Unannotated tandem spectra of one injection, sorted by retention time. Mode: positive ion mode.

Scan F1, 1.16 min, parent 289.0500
84.960 18
132.081 19
174.023 72
192.033 118
206.050 10
207.020 12
215.049 81
217.066 63
218.013 11
220.029 43
222.045 14
231.044 11
233.060 17
236.023 13
243.043 59
244.029 10
261.055 999
279.065 335
284.070 18
289.054 13

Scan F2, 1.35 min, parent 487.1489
84.969 17
98.975 142
116.986 86
158.997 80
187.896 21
219.018 102
237.028 133
243.070 28
261.079 245
267.089 26
269.070 25
279.090 575
297.101 341
303.090 409
312.280 20
315.111 22
321.101 682
339.112 141
441.144 999
487.152 36

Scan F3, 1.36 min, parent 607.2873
118.065 17
121.065 63
144.081 38
146.060 194
159.092 12
170.059 10
188.071 999
205.097 294
205.121 46
223.134 33

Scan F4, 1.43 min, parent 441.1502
233.285 58
234.134 133
256.118 117
274.981 55
325.255 81
361.762 67
441.150 999

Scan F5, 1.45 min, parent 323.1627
84.081 999
161.021 62
164.074 490
185.042 104
198.113 31
203.053 44
245.094 11
259.166 13
262.111 47
263.102 46
291.097 30
323.163 320

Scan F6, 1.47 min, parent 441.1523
79.868 41
149.075 60
175.131 74
181.168 52
216.070 117
234.134 97
261.715 56
302.122 101
441.149 999

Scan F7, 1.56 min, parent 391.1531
149.023 52
179.055 19
192.063 6
204.063 118
206.043 122
220.058 28
221.067 57
229.104 32
319.136 33
323.103 7
331.127 30
359.121 10
373.071 9
373.139 64
391.151 999

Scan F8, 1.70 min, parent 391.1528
83.867 7
85.029 12
105.070 7
131.090 8
133.065 32
134.068 30
139.087 9
149.023 82
161.060 118
162.063 134
179.070 8
193.086 45
194.089 63
204.063 13
206.043 11
211.096 9
212.099 9
220.110 8
229.105 66
244.108 126
310.113 7
317.115 7
319.136 289
391.157 999

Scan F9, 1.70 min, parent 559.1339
98.976 159
102.934 31
116.986 37
143.001 44
170.997 61
189.007 76
201.007 43
219.018 883
237.007 66
237.028 999
285.028 128
303.038 197
315.039 72
333.048 241
351.060 609
381.086 40
468.129 32
513.126 76
516.991 35
559.126 45

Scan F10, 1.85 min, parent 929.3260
99.082 33
232.071 48
314.082 41
317.084 129
407.879 36
425.142 999
486.815 44
527.174 660
550.785 40
638.276 39
767.256 40

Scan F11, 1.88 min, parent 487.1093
98.975 43
132.910 41
163.039 43
207.034 41
219.019 215
237.029 72
279.090 61
309.065 316
327.074 546
441.106 999

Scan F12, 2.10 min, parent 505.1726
138.091 160
146.061 89
147.044 79
166.086 738
177.055 487
181.053 106
190.050 999
207.066 516
258.986 83
321.303 89
358.031 76
373.185 125

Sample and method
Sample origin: Cucumis melo
Instrument: Q Exactive
Sample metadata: treatment: Pseudomonas 1606 and 3610 together; material: leaf 6
Project: bacterized plants
